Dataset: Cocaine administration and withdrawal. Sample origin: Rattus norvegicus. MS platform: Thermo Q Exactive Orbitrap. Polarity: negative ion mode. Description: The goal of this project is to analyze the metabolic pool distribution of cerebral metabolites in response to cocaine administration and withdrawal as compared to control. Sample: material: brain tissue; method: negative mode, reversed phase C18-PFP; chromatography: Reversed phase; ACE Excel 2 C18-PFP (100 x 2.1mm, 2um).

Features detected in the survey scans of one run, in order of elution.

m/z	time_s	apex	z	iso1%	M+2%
116.1	41	3.5e4	-	-	-
151.1	41	2.8e4	-	-	-
986.0	41	2.7e4	-	-	-
226.0	41	2.4e4	-	-	-
320.9	41	2.4e4	-	-	-
680.9	41	2.3e4	-	-	-
264.0	41	2.2e4	-	-	-
531.0	41	2.1e4	-	-	-
233.1	41	2.0e4	-	-	-
976.1	41	1.8e4	-	-	-
888.3	41	1.8e4	-	-	-
896.6	41	1.7e4	-	-	-
338.2	41	1.7e4	-	-	-
277.0	41	1.7e4	-	-	-
106.1	41	1.7e4	-	-	-
228.0	41	1.6e4	-	-	-
248.0	41	1.6e4	-	-	-
392.0	41	4.1e4	-	-	-
417.1	41	3.3e4	-	-	-
369.1	41	3.0e4	-	-	-
340.1	41	2.8e4	-	-	-
103.1	41	2.7e4	-	-	-
590.9	41	2.3e4	-	-	-
594.0	41	1.8e4	-	-	-
597.1	41	1.5e4	-	-	-
211.1	41	1.3e4	-	-	-
775.1	41	1.2e4	-	-	-
597.9	41	1.2e4	-	-	-
868.0	41	1.1e4	-	-	-
786.1	41	1.1e4	-	-	-
730.6	41	3.8e4	-	-	-
904.9	41	3.5e4	-	-	-
189.1	41	3.4e4	-	-	-
768.9	41	3.4e4	-	-	-
578.8	41	3.4e4	-	-	-
568.8	41	3.2e4	-	-	-
563.1	41	3.1e4	-	-	-
746.5	41	2.5e4	-	-	-
584.9	41	2.4e4	-	-	-
205.0	41	1.5e4	-	-	-
698.9	42	3.4e4	1	37	-
543.9	42	3.3e4	-	-	-
670.0	42	3.2e4	-	-	-
692.0	42	3.1e4	-	-	-
888.8	42	3.0e4	-	-	-
540.0	42	2.9e4	-	-	-
866.3	42	2.1e4	-	-	-
272.9	42	2.0e4	-	-	-
553.0	42	1.4e4	-	-	-
257.0	42	1.3e4	-	-	-
502.0	42	2.9e4	-	-	-
882.0	42	2.7e4	-	-	-
720.9	42	2.2e4	-	-	-
671.4	42	2.1e4	-	-	-
872.8	42	1.6e4	1	29	-
568.3	42	8.3e3	-	-	-
869.7	42	5.8e3	-	-	-
138.1	43	6.2e3	-	-	-
281.0	43	1.7e4	-	-	-
701.8	43	1.1e4	-	-	-
697.2	43	1.0e4	-	-	-
707.1	43	8.6e3	-	-	-
522.4	43	8.2e3	-	-	-
555.9	43	8.0e3	-	-	-
533.4	43	7.1e3	-	-	-
221.1	43	3.3e4	-	-	-
439.1	43	1.2e4	-	-	-
696.6	43	1.0e4	-	-	-
529.4	43	8.3e3	1	49	-
859.7	43	7.6e3	-	-	-
658.4	43	7.5e3	-	-	-
690.0	43	6.8e3	-	-	-
612.0	44	7.8e3	-	-	-
206.1	44	7.0e3	-	-	-
856.2	44	6.2e3	-	-	-
845.0	44	3.8e4	-	-	-
379.0	44	3.2e4	1	31	-
561.9	44	3.0e4	-	-	-
219.9	44	3.0e4	-	-	-
100.0	44	1.3e4	-	-	-
538.2	44	1.1e4	1	38	-
97.0	44	1.1e4	-	-	-
781.0	44	8.5e3	-	-	-
142.0	44	7.1e3	-	-	-
202.1	44	7.0e3	-	-	-
606.2	44	6.4e3	-	-	-
441.0	45	1.5e4	1	41	-
723.9	45	6.3e3	-	-	-
499.2	45	5.4e3	-	-	-
365.1	45	2.3e4	-	-	-
159.1	45	1.5e4	-	-	-
264.1	45	1.2e4	-	-	-
485.1	45	9.7e3	1	48	-
233.1	46	1.4e4	-	-	-
474.0	46	9.9e3	1	27	-
316.1	46	4.0e4	1	16	-
225.2	46	2.0e4	-	-	-
144.1	46	2.0e4	-	-	-
420.0	46	1.2e4	-	-	-
278.1	47	2.1e4	1	15	-
195.0	47	2.0e4	-	-	-
658.1	47	1.9e4	-	-	-
448.2	47	1.1e4	-	-	-
479.0	47	7.6e3	-	-	-
649.1	47	7.2e3	-	-	-
226.2	47	6.6e3	-	-	-
274.2	47	5.4e3	-	-	-
299.1	47	3.0e4	1	14	-
251.1	47	1.6e4	-	-	-
531.9	47	1.3e4	-	-	-
351.1	47	1.3e4	-	-	-
196.0	47	1.2e4	-	-	-
756.6	47	1.1e4	1	47	-
648.0	47	9.8e3	-	-	-
302.2	47	8.3e3	-	-	-
259.2	47	6.9e3	-	-	-
296.2	47	6.9e3	-	-	-
216.2	47	6.0e3	-	-	-
610.3	47	5.9e3	-	-	-
421.1	47	5.8e3	-	-	-
466.1	47	5.3e3	-	-	-
239.2	47	1.2e4	-	-	-
425.0	48	2.9e4	-	-	-
601.2	48	2.3e4	1	22	9
757.0	48	1.9e4	1	27	20
335.2	48	3.9e4	1	15	-
383.2	48	3.3e4	1	14	-
845.0	48	1.8e4	1	31	-
181.1	48	1.1e4	-	-	-
564.7	48	1.0e4	-	-	-
840.2	48	9.2e3	1	22	-
760.1	48	7.6e3	-	-	-
484.4	48	6.2e3	-	-	-
323.1	48	6.1e3	-	-	-
423.0	48	5.9e3	-	-	-
201.1	49	1.3e4	-	-	-
194.1	49	1.1e4	-	-	-
372.0	49	1.0e4	-	-	-
886.0	49	8.7e3	1	42	-
443.1	49	7.9e3	-	-	-
86.1	49	7.1e3	-	-	-
405.2	49	5.9e3	-	-	-
892.9	49	2.2e4	1	61	-
321.2	49	7.6e3	-	-	-
288.1	49	6.8e3	-	-	-
297.2	49	5.5e3	-	-	-
325.2	50	1.3e4	-	-	-
292.2	50	8.7e3	1	29	-
770.1	50	8.1e3	-	-	-
334.2	50	7.8e3	-	-	-
701.3	50	6.1e3	-	-	-
197.1	50	2.3e4	1	16	-
647.0	50	1.2e4	-	-	-
236.1	51	1.4e4	-	-	-
206.1	51	1.3e4	-	-	-
215.2	51	1.1e4	-	-	-
932.2	51	8.2e3	1	41	-
125.0	51	7.0e3	-	-	-
359.1	51	2.7e4	1	16	-
839.2	51	1.4e4	-	-	-
820.0	51	7.7e3	1	54	-
276.1	51	6.9e3	-	-	-
781.9	51	5.7e3	1	34	-
763.2	52	2.0e4	1	25	-
710.9	52	1.9e4	1	31	-
587.1	52	7.1e3	-	-	-
545.3	52	5.4e3	-	-	-
455.9	52	1.7e4	1	18	-
605.0	52	1.6e4	1	23	-
208.1	52	1.3e4	1	17	-
874.1	52	6.1e3	1	41	-
262.0	52	1.3e4	-	-	-
245.1	52	7.3e3	-	-	-
303.0	52	6.7e3	-	-	-
178.2	52	5.5e3	-	-	-
413.9	53	1.3e4	-	-	-
172.1	53	9.4e3	-	-	-
237.1	53	5.6e3	-	-	-
280.1	53	5.5e3	-	-	-
318.1	54	9.3e3	1	24	22
288.2	54	7.3e3	-	-	-
354.0	54	7.3e3	-	-	-
260.1	54	5.6e3	-	-	-
540.1	55	2.2e4	1	18	14
199.1	55	1.2e4	-	-	-
461.1	55	8.1e3	-	-	-
610.2	55	6.9e3	1	56	-
710.4	55	6.5e3	-	-	-
333.1	55	1.4e4	1	25	-
668.1	55	9.8e3	-	-	-
482.3	55	9.5e3	1	26	17
297.2	55	8.2e3	1	23	-
335.2	55	8.1e3	1	37	-
222.1	55	7.2e3	-	-	-
545.3	55	6.6e3	1	39	-
647.1	55	6.1e3	1	38	-
612.2	56	1.4e4	1	36	14
346.2	56	1.2e4	-	-	-
228.1	56	8.2e3	-	-	-
587.0	56	7.1e3	1	30	-
